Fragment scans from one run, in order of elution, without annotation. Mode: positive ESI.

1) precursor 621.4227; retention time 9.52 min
    57.0705  32
    74.0970  999
    147.1858  88
    183.1623  512
    185.1596  126

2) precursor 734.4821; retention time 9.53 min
    74.0970  999
    147.1856  126
    183.1618  399
    185.1593  460
    303.3466  36
    539.1461  36

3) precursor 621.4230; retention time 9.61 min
    74.0970  999
    147.1857  82
    183.1623  472
    185.1592  125

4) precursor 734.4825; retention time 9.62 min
    74.0970  999
    115.9977  33
    147.1858  132
    183.1621  522
    185.1593  447
    235.8002  37
    294.2234  37
    471.7548  41
    477.1522  33
    511.8055  36

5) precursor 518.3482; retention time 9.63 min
    57.0706  105
    74.0970  999
    185.0959  195
    339.1961  69
    445.2578  55

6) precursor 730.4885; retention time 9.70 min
    74.0970  999
    147.1856  152
    183.1624  917
    185.1597  186
    217.0064  32
    217.0319  100
    292.2268  38
    303.3341  35
    403.2910  31

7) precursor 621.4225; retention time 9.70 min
    74.0970  999
    147.1855  109
    183.1622  456
    185.1597  111

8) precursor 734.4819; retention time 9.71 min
    74.0970  999
    76.9372  33
    103.9039  32
    147.1861  137
    183.1624  467
    185.1594  430
    303.3117  38
    303.3459  66

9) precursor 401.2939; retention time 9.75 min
    57.0705  39
    74.0970  999
    80.9484  36
    183.1631  115
    222.0016  47
    343.1325  134
    401.2895  72

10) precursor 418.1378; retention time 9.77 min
    57.0706  102
    74.0971  999
    141.8995  49
    303.3218  55
    342.2312  51

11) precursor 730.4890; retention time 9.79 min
    74.0970  999
    147.1857  160
    183.1623  847
    185.1593  161
    217.1328  117
    292.2257  36

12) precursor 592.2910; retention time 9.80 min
    57.0705  140
    74.0971  999
    171.1155  32
    217.0111  75
    217.0373  201
    303.3149  42

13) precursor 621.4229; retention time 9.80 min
    74.0970  999
    147.1854  117
    183.1623  482
    185.1590  113

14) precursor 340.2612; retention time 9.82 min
    57.0706  151
    74.0970  999
    98.9846  391
    155.0473  68
    223.0917  53

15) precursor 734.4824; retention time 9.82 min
    57.0706  65
    74.0970  999
    147.1856  111
    183.1625  326
    185.1592  384
    250.2588  39
    359.7208  35

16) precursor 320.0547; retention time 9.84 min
    262.0719  58
    297.1922  76
    303.3334  65
    315.2012  219
    320.0555  999

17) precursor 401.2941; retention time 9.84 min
    74.0971  999
    80.9481  58
    147.1852  34
    183.1619  130
    219.0133  65
    343.1315  213

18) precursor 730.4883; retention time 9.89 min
    74.0970  999
    147.1857  123
    183.1622  832
    185.1589  166
    217.0128  57
    217.0395  84
    292.2271  48
    303.3308  34

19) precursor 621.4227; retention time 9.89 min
    74.0970  999
    147.1860  90
    183.1621  461
    185.1591  122
    218.0734  52
    218.0989  43

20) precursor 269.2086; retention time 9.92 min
    57.0706  195
    80.9486  111
    81.0702  129
    107.0860  127
    142.9383  121
    183.1166  102
    223.1478  124
    223.2059  118
    241.1566  88
    269.2112  999

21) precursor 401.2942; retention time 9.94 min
    74.0970  999
    80.9482  71
    147.1859  46
    183.1620  103
    217.9281  208
    303.3336  41
    343.1314  292

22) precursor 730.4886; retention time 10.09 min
    74.0970  999
    147.1856  144
    183.1623  860
    185.1593  147
    217.0376  128
    292.2289  44
    303.3375  40

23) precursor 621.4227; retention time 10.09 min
    74.0970  999
    147.1854  109
    183.1622  532
    185.1589  142

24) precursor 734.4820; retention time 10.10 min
    57.0705  36
    58.0700  32
    59.0662  35
    74.0970  999
    147.1856  94
    162.8202  34
    183.1625  506
    185.1593  497
    246.9724  34

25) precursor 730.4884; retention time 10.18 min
    74.0970  999
    147.1854  136
    183.1623  894
    185.1589  159
    292.2285  43

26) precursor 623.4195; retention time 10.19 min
    74.0970  999
    147.1856  90
    183.1621  366
    185.1594  232

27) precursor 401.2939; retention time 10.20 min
    57.0704  31
    74.0970  999
    147.1861  34
    183.1621  108
    303.3352  31
    343.1317  61

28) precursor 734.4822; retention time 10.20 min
    62.8946  34
    74.0970  999
    75.1006  37
    147.1853  149
    183.1620  479
    185.1591  550
    200.9338  34
    221.7657  37
    221.7863  72
    294.2248  44

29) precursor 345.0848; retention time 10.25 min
    59.9868  54
    65.9598  55
    95.0857  61
    107.0856  70
    157.0664  53
    265.1581  128
    274.7014  73
    303.3311  94
    345.0853  999

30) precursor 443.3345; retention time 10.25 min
    74.0970  158
    80.9487  43
    132.8558  39
    192.8528  37
    197.0800  50
    217.1042  278
    311.6921  45
    407.4940  43
    443.3410  999

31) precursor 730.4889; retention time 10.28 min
    74.0970  999
    147.1857  142
    183.1623  897
    185.1594  169
    217.0341  105
    292.2288  53

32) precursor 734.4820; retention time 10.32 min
    66.9911  30
    74.0971  999
    134.8926  32
    147.1853  124
    179.9688  31
    183.1626  458
    185.1594  460
    303.3230  65
    444.2622  36
    513.6549  38

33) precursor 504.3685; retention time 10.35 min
    57.0705  130
    74.0970  999
    121.0179  52
    174.1274  167
    221.9994  112
    222.0221  93
    363.9931  55

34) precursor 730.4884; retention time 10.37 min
    74.0970  999
    147.1855  142
    183.1623  878
    185.1593  155
    217.0397  115
    292.2282  49

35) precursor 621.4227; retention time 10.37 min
    74.0970  999
    147.1853  85
    183.1623  475
    185.1598  124
    217.8361  94

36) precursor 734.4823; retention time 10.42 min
    74.0970  999
    75.1002  41
    80.9484  59
    147.1854  136
    183.1623  529
    185.1593  497
    294.2214  30
    303.3280  56

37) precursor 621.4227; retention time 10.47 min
    74.0970  999
    147.1856  113
    183.1622  482
    185.1587  116

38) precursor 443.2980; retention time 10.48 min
    74.0970  119
    75.0889  40
    75.1000  43
    80.9483  109
    101.0318  43
    142.0876  48
    233.0681  45
    303.3383  69
    385.2927  127
    443.2951  999

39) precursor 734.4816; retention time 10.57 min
    74.0970  999
    80.9483  45
    147.1857  136
    183.1622  491
    185.1593  480
    294.2258  37

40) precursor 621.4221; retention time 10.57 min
    74.0971  999
    147.1857  104
    183.1624  551
    185.1594  138

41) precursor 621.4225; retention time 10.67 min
    74.0970  999
    147.1859  100
    183.1622  472
    185.1594  123
    218.7788  47

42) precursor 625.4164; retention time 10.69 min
    68.9656  36
    74.0971  999
    75.1004  50
    80.9480  40
    147.1848  93
    160.8862  33
    183.1624  211
    185.1594  310
    223.2767  35
    559.3600  41

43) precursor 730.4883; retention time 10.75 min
    74.0970  999
    147.1855  136
    183.1623  841
    185.1593  155
    218.1295  48
    292.2280  50
    403.2919  33

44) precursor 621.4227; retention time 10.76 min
    74.0970  999
    147.1855  100
    183.1624  556
    185.1594  135

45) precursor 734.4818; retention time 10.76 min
    74.0970  999
    147.1856  114
    183.1622  529
    184.1658  41
    185.1592  464
    294.2251  42

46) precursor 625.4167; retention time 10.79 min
    74.0970  999
    75.1001  41
    147.1855  99
    183.1624  233
    185.1593  362
    303.3266  50

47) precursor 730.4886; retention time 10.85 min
    74.0970  999
    147.1857  140
    183.1622  903
    185.1593  179
    292.2280  50

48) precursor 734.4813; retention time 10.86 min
    74.0971  999
    147.1857  138
    183.1623  578
    184.1660  34
    185.1593  534
    294.2260  47

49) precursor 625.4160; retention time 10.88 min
    74.0971  999
    147.1859  102
    183.1628  199
    185.1595  353
    217.1894  34
    217.2146  109
    303.3368  30

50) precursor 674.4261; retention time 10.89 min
    57.0706  67
    74.0971  999
    89.0600  47
    147.1857  131
    183.1622  646
    185.1586  146
    248.2153  34
    292.2295  43
    346.8918  36
    488.4615  34

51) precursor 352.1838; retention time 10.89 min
    57.0706  33
    74.0971  999
    80.9483  57
    96.0786  159
    132.0551  438
    134.0521  241
    303.3318  49
    322.7618  37

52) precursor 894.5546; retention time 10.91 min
    74.0970  839
    147.1856  168
    183.1623  999
    185.1593  287
    292.2280  86
    294.2259  50
    401.2939  164
    403.2916  271
    405.2872  45

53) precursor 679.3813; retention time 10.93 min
    74.0971  999
    96.0788  69
    132.0552  780
    134.0522  137
    183.1623  169
    205.1440  116
    219.1108  59
    241.1198  118
    350.1849  54
    352.1829  59

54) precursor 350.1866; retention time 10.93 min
    74.0971  999
    80.9481  55
    89.0602  39
    96.0787  139
    97.0714  34
    132.0551  700

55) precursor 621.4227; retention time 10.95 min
    74.0970  999
    147.1856  99
    183.1622  506
    185.1592  124

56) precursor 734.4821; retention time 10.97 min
    74.0970  999
    147.1858  137
    183.1623  508
    185.1593  519

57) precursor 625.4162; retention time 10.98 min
    74.0970  999
    147.1853  66
    183.1622  239
    185.1595  340

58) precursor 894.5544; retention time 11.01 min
    74.0970  859
    147.1853  185
    183.1624  999
    184.1652  55
    185.1591  330
    292.2282  78
    294.2246  54
    303.3457  48
    401.2929  158
    403.2906  228

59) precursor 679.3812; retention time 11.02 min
    74.0970  999
    96.0786  48
    132.0552  546
    134.0523  92
    183.1620  136
    205.1445  97
    220.0707  46
    241.1221  82
    350.1841  47
    352.1844  43

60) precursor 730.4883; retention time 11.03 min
    74.0970  999
    147.1857  146
    183.1623  929
    185.1596  208
    219.1186  49
    292.2290  67
    294.2245  34
    401.2935  32

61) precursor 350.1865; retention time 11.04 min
    74.0970  999
    80.9481  51
    96.0791  180
    96.0848  38
    129.0525  36
    129.9504  31
    132.0551  599
    303.3154  53
    303.3500  35

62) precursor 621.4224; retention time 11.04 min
    74.0970  999
    147.1856  95
    183.1622  500
    185.1592  125

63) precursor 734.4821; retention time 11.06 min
    74.0971  999
    147.1857  118
    183.1624  447
    184.1651  40
    185.1594  490
    294.2249  40

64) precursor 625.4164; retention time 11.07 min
    74.0971  999
    75.1004  59
    147.1858  80
    183.1623  197
    185.1596  281
    303.3147  32

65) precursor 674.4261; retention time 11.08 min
    74.0970  999
    147.1853  104
    183.1623  618
    185.1590  111
    218.0189  203
    303.3374  58
    419.0109  38
    479.1470  38
    559.2719  37

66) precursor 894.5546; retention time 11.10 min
    74.0970  999
    147.1857  179
    183.1623  882
    185.1595  338
    292.2249  80
    294.2246  63
    303.3424  61
    401.2925  136
    403.2915  233
    771.4034  57

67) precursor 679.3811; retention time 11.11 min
    57.0705  51
    74.0971  999
    96.0786  51
    132.0552  488
    134.0526  114
    142.1594  288
    143.1626  65
    183.1629  107
    205.1440  90
    241.1208  84

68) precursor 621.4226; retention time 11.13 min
    74.0970  999
    147.1857  88
    183.1623  554
    185.1593  121

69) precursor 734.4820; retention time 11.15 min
    74.0970  999
    147.1855  128
    183.1623  534
    184.1659  51
    185.1593  505
    217.2525  156
    294.2252  48
    303.3209  32

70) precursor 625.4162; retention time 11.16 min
    74.0971  999
    75.1002  40
    147.1855  90
    183.1624  236
    185.1593  404
    217.2370  212
    303.3164  31

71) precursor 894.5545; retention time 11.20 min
    74.0971  811
    147.1851  146
    183.1623  999
    185.1589  283
    292.2284  67
    294.2243  79
    401.2928  158
    403.2916  282
    405.2849  70
    871.3356  37

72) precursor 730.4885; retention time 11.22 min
    74.0970  999
    147.1856  136
    183.1623  752
    185.1591  137
    217.2644  59
    292.2291  34

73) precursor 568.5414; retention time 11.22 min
    57.0706  33
    74.0971  999
    132.0552  397
    182.1539  122
    183.1633  37
    199.1810  51
    205.1452  38
    241.1224  39
    303.3237  39

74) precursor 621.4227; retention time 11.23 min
    74.0970  999
    147.1855  99
    183.1623  469
    185.1593  140
    219.1369  32

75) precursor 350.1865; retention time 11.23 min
    74.0970  999
    80.9484  80
    96.0788  152
    132.0550  623
    187.9711  41
    217.8921  67
    217.9177  180
    226.7400  38
    303.3254  72

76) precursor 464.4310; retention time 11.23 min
    57.0705  66
    59.9283  31
    74.0970  999
    96.9953  36

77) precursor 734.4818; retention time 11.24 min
    74.0970  999
    75.1002  37
    147.1856  122
    183.1622  426
    184.1654  35
    185.1592  435
    217.2470  152

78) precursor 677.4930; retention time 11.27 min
    57.0705  52
    74.0970  999
    132.0550  201
    147.1857  31
    174.8331  30
    183.1617  48
    218.2787  123
    303.3271  31

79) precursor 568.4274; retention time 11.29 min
    57.0705  74
    74.0971  999
    132.0551  260
    241.1211  31
    508.0026  31

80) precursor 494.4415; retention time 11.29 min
    57.0706  108
    74.0971  999
    84.0081  34
    114.1434  40
    151.0389  43
    199.1479  39
    211.9656  39
    303.3197  71

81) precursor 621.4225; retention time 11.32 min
    74.0971  999
    147.1853  93
    183.1623  437
    185.1596  112
    217.8423  128
    303.3321  33

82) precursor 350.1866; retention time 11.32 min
    74.0246  50
    74.0970  999
    80.9484  238
    96.0788  140
    132.0551  579
    242.9718  53

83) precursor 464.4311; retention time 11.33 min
    53.9558  41
    57.0705  69
    74.0970  999
    174.8774  40
    303.3380  94
    319.2784  42
    365.3459  57

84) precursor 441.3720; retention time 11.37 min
    57.0706  67
    74.0970  999
    217.2666  220

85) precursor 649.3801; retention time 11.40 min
    52.0502  38
    57.0706  122
    74.0971  999
    149.0955  49
    222.9065  44
    320.6924  39

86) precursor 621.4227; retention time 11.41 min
    74.0971  999
    105.9211  55
    147.1863  118
    183.1623  449
    185.1591  93
    228.1539  58
    247.1226  56
    303.3395  89
    484.9946  64
    492.4918  61

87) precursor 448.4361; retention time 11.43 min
    57.0705  102
    74.0970  999
    80.9483  38
    217.2753  39

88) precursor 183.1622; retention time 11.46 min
    57.0705  76
    72.9379  61
    74.0970  999
    90.9484  37
    113.9640  229
    131.9743  109
    141.9587  33
    159.9692  54

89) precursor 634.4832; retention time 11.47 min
    57.0706  166
    74.0971  999
    80.9483  60
    145.8946  63
    202.0347  63
    222.0543  141
    243.1027  118
    299.1682  58
    393.2060  71
    449.2686  116

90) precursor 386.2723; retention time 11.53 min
    57.0707  154
    74.0970  999
    87.0309  40
    155.8019  44
    217.1970  411
    228.2881  44
    303.3320  103

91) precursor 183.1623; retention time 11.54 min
    57.0706  81
    72.9376  67
    74.0970  999
    113.9639  270
    131.9744  149
    141.9583  34
    159.9689  77

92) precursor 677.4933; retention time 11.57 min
    57.0707  54
    74.0971  999
    78.9554  40
    303.3252  77
    305.2932  47
    306.2794  184
    323.3046  70
    631.5233  44
    641.8321  45

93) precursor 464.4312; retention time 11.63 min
    57.0706  108
    60.0062  57
    64.0960  50
    74.0970  999
    117.9769  52
    357.1471  91

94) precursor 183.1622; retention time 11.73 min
    56.9429  60
    57.0706  83
    72.9378  126
    74.0970  999
    90.9481  47
    113.9641  414
    131.9744  237
    141.9586  61
    154.9903  56
    159.9693  121

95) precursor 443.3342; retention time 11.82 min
    51.0625  48
    55.0639  49
    74.0971  55
    193.7850  55
    194.8352  49
    218.8274  117
    218.8529  211
    303.3285  52
    406.8589  57
    443.3354  999

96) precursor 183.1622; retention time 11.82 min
    56.9428  87
    57.0706  57
    72.9377  164
    74.0970  999
    90.9479  81
    97.9690  59
    113.9640  568
    131.9743  313
    141.9584  51
    159.9697  160

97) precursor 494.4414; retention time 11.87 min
    53.0843  52
    57.0706  95
    74.0970  999
    303.3297  69
    358.1511  148
    420.3121  53

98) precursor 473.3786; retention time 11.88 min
    74.0970  999
    80.9483  109
    85.1147  62
    120.9665  62
    207.1716  53
    209.2012  63
    217.8182  392
    357.1485  248

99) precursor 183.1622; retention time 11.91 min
    57.0705  109
    72.9377  293
    74.0970  999
    90.9480  102
    97.9693  136
    113.9639  768
    131.9745  387
    141.9583  112
    154.9903  99
    159.9691  203

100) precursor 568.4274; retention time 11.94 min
    74.0970  999
    147.0374  65
    218.1049  199
    218.1327  223
    246.7637  57
    267.2168  59
    303.3244  69
    544.5763  56

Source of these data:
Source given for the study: environmental samples
Instrument: Q Exactive
Material: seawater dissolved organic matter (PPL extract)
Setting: shipboard incubation experiment
Method: LC-MS/MS positive mode, Q Exactive
Dataset: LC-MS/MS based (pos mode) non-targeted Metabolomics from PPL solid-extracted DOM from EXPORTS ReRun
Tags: dom, EXPORTS, Marine Metabolomics
Accession: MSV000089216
